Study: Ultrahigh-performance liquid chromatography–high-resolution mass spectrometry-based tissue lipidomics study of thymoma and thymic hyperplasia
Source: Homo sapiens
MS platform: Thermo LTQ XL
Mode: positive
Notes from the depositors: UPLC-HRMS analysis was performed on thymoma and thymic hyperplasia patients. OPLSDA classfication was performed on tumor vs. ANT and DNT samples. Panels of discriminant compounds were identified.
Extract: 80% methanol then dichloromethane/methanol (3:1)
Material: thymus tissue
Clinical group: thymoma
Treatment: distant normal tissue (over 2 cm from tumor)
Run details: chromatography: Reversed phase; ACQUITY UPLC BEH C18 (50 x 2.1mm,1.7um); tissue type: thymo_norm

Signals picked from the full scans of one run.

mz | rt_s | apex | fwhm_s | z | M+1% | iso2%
550.553 | 912 | 3.4e3 | 24 | - | - | -
947.281 | 912 | 3.2e3 | 5 | - | - | -
853.729 | 912 | 2.7e3 | 12 | - | - | -
938.778 | 913 | 1.1e4 | 13 | 1 | 73 | -
196.787 | 913 | 8.6e3 | 11 | - | - | -
910.745 | 913 | 8.1e3 | 14 | - | - | -
600.555 | 913 | 2.5e3 | 4 | - | - | -
812.694 | 915 | 3.4e4 | 6 | 1 | 48 | 11
701.568 | 915 | 6.3e3 | 15 | - | - | -
198.672 | 915 | 5.4e3 | 8 | - | - | -
954.771 | 915 | 3.7e3 | 31 | - | - | -
1010.855 | 915 | 3.5e3 | 12 | - | - | -
586.538 | 915 | 3.4e3 | 56 | - | - | -
260.222 | 915 | 2.8e3 | 16 | - | - | -
596.595 | 916 | 2.8e4 | 60 | 1 | 35 | -
665.689 | 916 | 2.7e4 | 6 | 1 | 37 | -
951.800 | 916 | 1.3e4 | 15 | - | - | -
878.740 | 916 | 1.1e4 | 12 | 1 | 73 | -
223.148 | 916 | 8.8e3 | 129 | - | - | -
977.815 | 916 | 6.9e3 | 19 | - | - | -
198.669 | 916 | 3.3e3 | 22 | - | - | -
120.065 | 916 | 2.9e3 | 32 | - | - | -
201.008 | 916 | 2.5e3 | 10 | - | - | -
848.729 | 917 | 4.8e3 | 15 | - | - | -
910.714 | 917 | 4.0e3 | 12 | - | - | -
1002.829 | 917 | 3.3e3 | 12 | - | - | -
618.162 | 917 | 3.2e3 | 12 | - | - | -
560.574 | 917 | 2.6e3 | 10 | - | - | -
1036.870 | 917 | 2.4e3 | 9 | - | - | -
668.652 | 918 | 5.3e3 | 27 | - | - | -
747.629 | 918 | 3.1e3 | 45 | - | - | -
1071.325 | 918 | 2.7e3 | 4 | - | - | -
275.277 | 918 | 2.6e3 | 15 | - | - | -
817.712 | 919 | 1.8e4 | 7 | - | - | -
760.641 | 919 | 1.2e4 | 29 | - | - | -
976.813 | 919 | 1.1e4 | 19 | - | - | -
715.583 | 919 | 1.1e4 | 26 | 1 | 42 | -
696.610 | 919 | 9.8e3 | 7 | 1 | 50 | -
1018.824 | 919 | 4.2e3 | 49 | - | - | -
874.744 | 919 | 3.6e3 | 16 | - | - | -
143.081 | 919 | 2.7e3 | 20 | - | - | -
951.700 | 919 | 2.6e3 | 9 | - | - | -
906.772 | 920 | 4.9e4 | 11 | 1 | 51 | -
829.712 | 920 | 1.3e4 | 11 | 1 | 58 | -
103.645 | 920 | 1.3e4 | 8 | - | - | -
106.535 | 920 | 9.6e3 | 5 | - | - | -
909.711 | 920 | 6.8e3 | 11 | - | - | -
472.485 | 920 | 6.6e3 | 6 | - | - | -
935.728 | 920 | 6.3e3 | 11 | 1 | 58 | -
141.138 | 920 | 3.7e3 | 18 | - | - | -
103.756 | 920 | 3.6e3 | 4 | - | - | -
925.685 | 920 | 3.2e3 | 6 | - | - | -
911.727 | 920 | 3.2e3 | 10 | - | - | -
131.117 | 920 | 3.1e3 | 15 | - | - | -
724.641 | 921 | 1.4e4 | 8 | 1 | 46 | -
701.249 | 921 | 3.7e3 | 8 | - | - | -
995.862 | 921 | 2.5e3 | 4 | - | - | -
952.703 | 921 | 2.5e3 | 5 | - | - | -
636.626 | 922 | 1.5e4 | 8 | 1 | 48 | -
648.662 | 922 | 7.9e3 | 8 | 1 | 43 | -
196.792 | 922 | 7.4e3 | 7 | - | - | -
151.061 | 922 | 4.0e3 | 28 | - | - | -
892.786 | 922 | 3.3e3 | 10 | - | - | -
117.101 | 922 | 2.9e3 | 23 | - | - | -
180.101 | 922 | 2.7e3 | 17 | - | - | -
172.152 | 922 | 2.7e3 | 56 | - | - | -
648.458 | 922 | 2.5e3 | 16 | - | - | -
980.845 | 922 | 2.4e3 | 14 | - | - | -
761.645 | 923 | 7.3e3 | 23 | - | - | -
987.836 | 923 | 4.3e3 | 13 | - | - | -
861.733 | 923 | 4.3e3 | 9 | - | - | -
937.744 | 923 | 4.0e3 | 10 | - | - | -
840.725 | 923 | 3.4e3 | 14 | - | - | -
218.211 | 923 | 2.8e3 | 30 | - | - | -
784.676 | 923 | 2.8e3 | 26 | - | - | -
992.834 | 923 | 2.7e3 | 12 | - | - | -
888.762 | 924 | 4.2e4 | 14 | 1 | 57 | -
608.594 | 924 | 4.0e3 | 4 | - | - | -
919.731 | 924 | 3.8e3 | 11 | - | - | -
893.717 | 924 | 3.5e3 | 30 | - | - | -
994.858 | 924 | 3.5e3 | 10 | - | - | -
158.117 | 924 | 3.2e3 | 67 | - | - | -
359.010 | 924 | 2.8e3 | 5 | - | - | -
299.305 | 924 | 2.5e3 | 12 | - | - | -
918.797 | 925 | 1.0e4 | 11 | - | - | -
196.788 | 925 | 8.8e3 | 25 | - | - | -
984.819 | 925 | 8.6e3 | 17 | 1 | 67 | -
695.536 | 925 | 5.4e3 | 9 | 1 | 46 | -
866.741 | 925 | 5.1e3 | 5 | - | - | -
173.020 | 925 | 4.8e3 | 6 | - | - | -
732.828 | 925 | 4.7e3 | 8 | 1 | 63 | -
894.773 | 925 | 3.7e3 | 17 | - | - | -
280.263 | 925 | 3.3e3 | 17 | - | - | -
618.179 | 925 | 2.8e3 | 7 | - | - | -
666.637 | 925 | 2.8e3 | 6 | - | - | -
146.080 | 925 | 2.7e3 | 26 | - | - | -
684.611 | 926 | 3.0e4 | 21 | 1 | 40 | -
886.745 | 926 | 1.5e4 | 17 | - | - | -
668.616 | 926 | 1.4e4 | 8 | 1 | 31 | -
647.555 | 926 | 8.1e3 | 11 | 1 | 42 | -
